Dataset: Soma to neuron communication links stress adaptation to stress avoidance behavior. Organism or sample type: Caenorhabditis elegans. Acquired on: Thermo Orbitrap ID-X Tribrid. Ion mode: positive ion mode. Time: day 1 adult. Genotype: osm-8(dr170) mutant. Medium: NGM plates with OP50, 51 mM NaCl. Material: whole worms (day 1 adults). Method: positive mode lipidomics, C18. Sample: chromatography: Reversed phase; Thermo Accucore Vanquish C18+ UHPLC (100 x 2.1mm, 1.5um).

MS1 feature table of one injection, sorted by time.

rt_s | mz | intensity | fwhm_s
617 | 706.5393 | 2.9e5 | 21
617 | 880.5904 | 2.3e5 | 9
618 | 683.4643 | 2.2e5 | 11
618 | 916.5903 | 1.3e5 | 8
622 | 664.4912 | 2.8e5 | 9
622 | 320.2067 | 2.6e5 | 135
623 | 714.5067 | 4.1e5 | 12
625 | 733.5852 | 3.3e5 | 9
625 | 808.6342 | 2.6e5 | 11
625 | 726.5070 | 2.3e5 | 9
625 | 1006.7663 | 2.3e5 | 11
625 | 808.5446 | 1.8e5 | 12
625 | 895.6899 | 1.2e5 | 11
625 | 808.6487 | 9.8e4 | 6
626 | 740.5225 | 8.6e5 | 17
626 | 503.8869 | 1.3e5 | 11
626 | 846.5400 | 1.2e5 | 6
626 | 819.5741 | 1.1e5 | 6
628 | 851.6347 | 5.7e5 | 9
628 | 407.2471 | 1.2e5 | 24
628 | 779.5551 | 1.2e5 | 11
628 | 276.1804 | 9.9e4 | 93
628 | 508.3115 | 9.8e4 | 53
629 | 746.6505 | 1.4e5 | 6
629 | 730.5375 | 1.0e5 | 8
629 | 548.3427 | 9.9e4 | 49
632 | 805.5717 | 2.4e5 | 11
632 | 463.4122 | 1.4e5 | 6
634 | 790.5378 | 5.6e5 | 9
634 | 874.5535 | 1.1e5 | 12
634 | 788.5426 | 9.6e4 | 11
635 | 790.6065 | 5.9e5 | 11
635 | 816.5515 | 3.2e5 | 11
635 | 755.5387 | 3.1e5 | 15
635 | 771.5258 | 2.3e5 | 11
635 | 1464.1001 | 1.9e5 | 8
635 | 857.6744 | 1.7e5 | 11
635 | 782.0604 | 1.7e5 | 8
635 | 808.5249 | 1.4e5 | 12
635 | 809.5274 | 1.2e5 | 9
637 | 770.6045 | 5.0e5 | 8
637 | 770.6151 | 4.6e5 | 9
637 | 770.5317 | 3.5e5 | 12
637 | 904.5904 | 3.0e5 | 9
637 | 852.6212 | 2.5e5 | 11
637 | 797.5785 | 2.5e5 | 6
637 | 770.6287 | 2.0e5 | 8
637 | 887.6831 | 1.1e5 | 11
638 | 878.6372 | 2.9e5 | 11
638 | 1470.1920 | 2.8e5 | 8
638 | 1476.2857 | 2.6e5 | 6
638 | 796.6995 | 2.4e5 | 8
641 | 1484.0684 | 1.0e5 | 8
643 | 736.4879 | 1.1e5 | 8
644 | 350.2172 | 4.4e5 | 24
644 | 404.2641 | 4.2e5 | 26
644 | 739.5975 | 4.1e5 | 9
644 | 318.2274 | 1.8e5 | 26
644 | 724.4885 | 1.3e5 | 8
644 | 804.5744 | 1.3e5 | 8
644 | 1472.0689 | 1.1e5 | 6
644 | 311.1463 | 1.1e5 | 27
646 | 466.3008 | 1.5e5 | 20
646 | 766.5590 | 1.2e5 | 9
646 | 407.2470 | 1.1e5 | 23
646 | 906.4830 | 1.1e5 | 8
647 | 762.5041 | 1.5e5 | 9
647 | 789.5747 | 1.5e5 | 9
650 | 816.6221 | 8.8e5 | 9
650 | 792.5743 | 4.0e5 | 8
652 | 892.6531 | 1.9e5 | 9
652 | 720.5538 | 1.8e5 | 14
653 | 774.5038 | 7.2e5 | 9
653 | 856.5818 | 2.9e5 | 9
653 | 464.2852 | 2.8e5 | 21
653 | 792.5920 | 2.8e5 | 8
653 | 378.2485 | 2.0e5 | 21
653 | 494.2958 | 1.7e5 | 23
653 | 538.3221 | 1.1e5 | 18
655 | 728.5222 | 5.2e5 | 11
655 | 404.2278 | 2.0e5 | 135
655 | 438.2695 | 1.6e5 | 24
655 | 424.2540 | 1.4e5 | 20
655 | 522.3270 | 1.4e5 | 23
655 | 482.2957 | 1.3e5 | 20
655 | 295.1151 | 1.3e5 | 12
655 | 396.2226 | 1.2e5 | 67
657 | 436.3419 | 8.3e5 | 23
657 | 413.2661 | 4.5e5 | 21
657 | 1006.7662 | 2.6e5 | 8
657 | 804.5511 | 2.1e5 | 9
657 | 466.2645 | 1.7e5 | 23
657 | 506.3321 | 1.6e5 | 24
657 | 341.1569 | 1.4e5 | 18
657 | 357.1519 | 1.2e5 | 8
657 | 641.3022 | 1.2e5 | 6
657 | 339.1412 | 1.2e5 | 20
657 | 460.2538 | 1.1e5 | 27
657 | 397.1832 | 1.1e5 | 43
657 | 399.1991 | 1.1e5 | 8
